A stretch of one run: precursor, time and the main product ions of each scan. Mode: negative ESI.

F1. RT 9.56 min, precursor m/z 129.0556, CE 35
MAJOR: [98.9389]
MINOR: [54.9094 / 75.0742 / 97.9311 / 129.0555]

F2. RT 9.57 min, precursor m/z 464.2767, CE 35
MAJOR: [89.0241]
MODERATE: [78.9587]
MINOR: [140.0114 / 149.9862 / 149.9953 / 150.0053]

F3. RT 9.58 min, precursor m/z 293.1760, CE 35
MAJOR: [221.1545 / 236.1052]
MODERATE: [220.1467]
MINOR: [71.0135 / 177.0918 / 192.1153 / 205.1231 / 293.1763]

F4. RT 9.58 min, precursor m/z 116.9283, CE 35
MAJOR: [99.9255 / 116.9282]
MINOR: [73.0292 / 100.9257]

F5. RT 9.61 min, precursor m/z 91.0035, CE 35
MAJOR: [51.9811 / 52.0708 / 53.0389 / 56.8981 / 56.9216 / 62.0819 / 62.8940 / 63.0891 / 65.0927 / 67.0702 / 68.9122 / 70.9097 / 73.0177 / 73.9550 / 74.8946 / 77.0978 / 77.8931 / 83.9793 / 84.1049 / 85.8834]

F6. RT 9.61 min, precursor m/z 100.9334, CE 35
MAJOR: [100.9333]
MODERATE: [83.9307]
MINOR: [70.0334 / 71.0010 / 72.9278]

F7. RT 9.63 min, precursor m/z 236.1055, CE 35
MAJOR: [101.9406 / 177.0919 / 236.1051]
MODERATE: [79.9570 / 145.9302 / 148.0530 / 192.1154]
MINOR: [65.0561 / 102.9489]

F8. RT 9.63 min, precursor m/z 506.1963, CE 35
MAJOR: [100.9333 / 130.9439]
MINOR: [115.9204 / 309.2796]

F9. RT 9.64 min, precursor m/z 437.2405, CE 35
MAJOR: [61.9881]
MINOR: [78.9588 / 152.9955]

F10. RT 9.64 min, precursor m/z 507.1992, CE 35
MAJOR: [100.9333]
MODERATE: [101.9334 / 130.9438 / 131.9438]
MINOR: [152.9954 / 279.2327]

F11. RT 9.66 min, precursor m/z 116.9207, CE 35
MAJOR: [99.9255]
MINOR: [73.0292 / 100.9256]

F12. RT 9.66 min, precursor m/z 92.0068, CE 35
MAJOR: [57.2572 / 59.3344 / 65.1129]

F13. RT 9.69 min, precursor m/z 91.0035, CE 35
MAJOR: [56.6252 / 62.7359 / 81.6171 / 81.8514 / 85.9815]

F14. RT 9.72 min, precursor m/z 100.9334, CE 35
MAJOR: [100.9333]
MODERATE: [83.9306]
MINOR: [53.8965 / 97.0242]

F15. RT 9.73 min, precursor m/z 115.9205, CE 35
MAJOR: [99.9255 / 115.9204]
MINOR: [83.9307 / 97.9310]

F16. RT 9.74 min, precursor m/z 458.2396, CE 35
MAJOR: [61.9881]

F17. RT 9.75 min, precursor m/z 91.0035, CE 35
MAJOR: [52.2173 / 58.3806 / 65.3238 / 65.6395 / 67.7357 / 70.2756 / 81.7753]

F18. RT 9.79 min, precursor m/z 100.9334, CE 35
MAJOR: [100.9333]
MODERATE: [83.9306]
MINOR: [59.9376]

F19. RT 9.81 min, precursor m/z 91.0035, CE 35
MAJOR: [50.2759 / 50.9878 / 51.5858 / 52.2150 / 64.3432 / 71.9345 / 76.5583]

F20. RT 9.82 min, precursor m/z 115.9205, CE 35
MAJOR: [99.9255 / 115.9204]
MINOR: [83.9305 / 97.9312]

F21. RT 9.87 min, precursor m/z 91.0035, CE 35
MAJOR: [51.6131 / 55.8326 / 66.2126 / 87.7441]

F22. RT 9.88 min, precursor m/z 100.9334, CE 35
MAJOR: [100.9334]
MODERATE: [83.9306]
MINOR: [85.8662 / 86.8886]

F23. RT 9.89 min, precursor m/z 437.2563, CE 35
MAJOR: [59.0135 / 61.9881 / 78.9587 / 152.9955 / 278.1842 / 279.1870]
MODERATE: [255.2327 / 277.1806 / 374.2454 / 391.2424 / 391.2853 / 437.2592]
MINOR: [52.9635 / 60.0169 / 78.9564 / 104.8692 / 224.0428 / 224.8931 / 262.0415 / 276.8902 / 390.3535]

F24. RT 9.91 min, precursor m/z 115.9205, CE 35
MAJOR: [99.9255 / 115.9204]
MINOR: [83.9308 / 97.9310]

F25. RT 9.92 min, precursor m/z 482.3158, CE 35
MAJOR: [283.2640 / 284.2674 / 285.2704 / 482.3154]
MODERATE: [78.9587]
MINOR: [96.9598 / 140.0115 / 152.9955 / 196.0377 / 197.0415 / 198.0423 / 214.0485 / 255.2324]

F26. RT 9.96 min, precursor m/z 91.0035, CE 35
MAJOR: [54.3787 / 59.6603 / 60.0171 / 61.2216 / 63.2486 / 68.5429 / 74.9546 / 84.4199]

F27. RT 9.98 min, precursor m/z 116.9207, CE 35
MAJOR: [99.9255]
MINOR: [73.0292 / 100.9257]

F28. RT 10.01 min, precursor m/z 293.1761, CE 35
MAJOR: [96.9598 / 293.1786]
MODERATE: [79.9569 / 220.1467 / 221.1545 / 233.1037 / 236.1048]
MINOR: [78.0639 / 98.8720 / 127.0816 / 149.9688 / 149.9776 / 149.9866 / 149.9962 / 150.0040 / 168.1116 / 193.1598]

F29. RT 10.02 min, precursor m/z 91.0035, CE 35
MAJOR: [51.9662 / 60.0802 / 61.3268 / 85.7318 / 87.4741]

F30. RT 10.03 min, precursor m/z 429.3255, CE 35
MAJOR: [429.3249]
MINOR: [72.8943 / 96.9600 / 232.9442 / 297.1888 / 345.1696 / 357.9760 / 371.2213]

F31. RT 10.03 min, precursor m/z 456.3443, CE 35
MAJOR: [61.9881]

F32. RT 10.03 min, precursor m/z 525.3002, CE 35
MAJOR: [100.9334 / 130.9439]

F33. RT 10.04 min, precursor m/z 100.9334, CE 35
MAJOR: [83.9305 / 100.9333]
MINOR: [57.9392]

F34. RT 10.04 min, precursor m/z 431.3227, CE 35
MAJOR: [431.3235]
MODERATE: [104.1324 / 175.1140 / 204.1378 / 228.2808 / 341.7772 / 363.2892 / 402.2534]

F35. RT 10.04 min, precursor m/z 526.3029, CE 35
MAJOR: [100.9333 / 130.9439]
MODERATE: [101.9335 / 131.9438]

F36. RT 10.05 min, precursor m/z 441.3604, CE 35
MAJOR: [54.9660 / 61.9736 / 96.9601 / 180.1763 / 318.3252 / 329.9052]

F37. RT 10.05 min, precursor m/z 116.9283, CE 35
MAJOR: [99.9255 / 116.9282]
MINOR: [73.0292 / 100.9256]

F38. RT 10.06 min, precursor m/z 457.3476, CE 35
MAJOR: [61.9881]

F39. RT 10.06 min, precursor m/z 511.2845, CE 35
MAJOR: [116.9282]
MINOR: [99.9255]

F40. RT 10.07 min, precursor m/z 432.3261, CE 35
MAJOR: [160.9765]
MODERATE: [58.0772 / 59.9389 / 78.9587 / 116.9284 / 152.9956 / 211.8567 / 244.1599 / 286.8754]

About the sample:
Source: Homo sapiens
MS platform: Thermo Fusion Tribrid Orbitrap
Sample: treatment: before FMT-AID; material: colon biopsy; clinical group: ulcerative colitis; chromatography: Reversed phase; ACQUITY UPLC CSH C18 (100 x 1 mm, 1.7 um); factor: Pre-FMT; sample source: Biopsy
Dataset: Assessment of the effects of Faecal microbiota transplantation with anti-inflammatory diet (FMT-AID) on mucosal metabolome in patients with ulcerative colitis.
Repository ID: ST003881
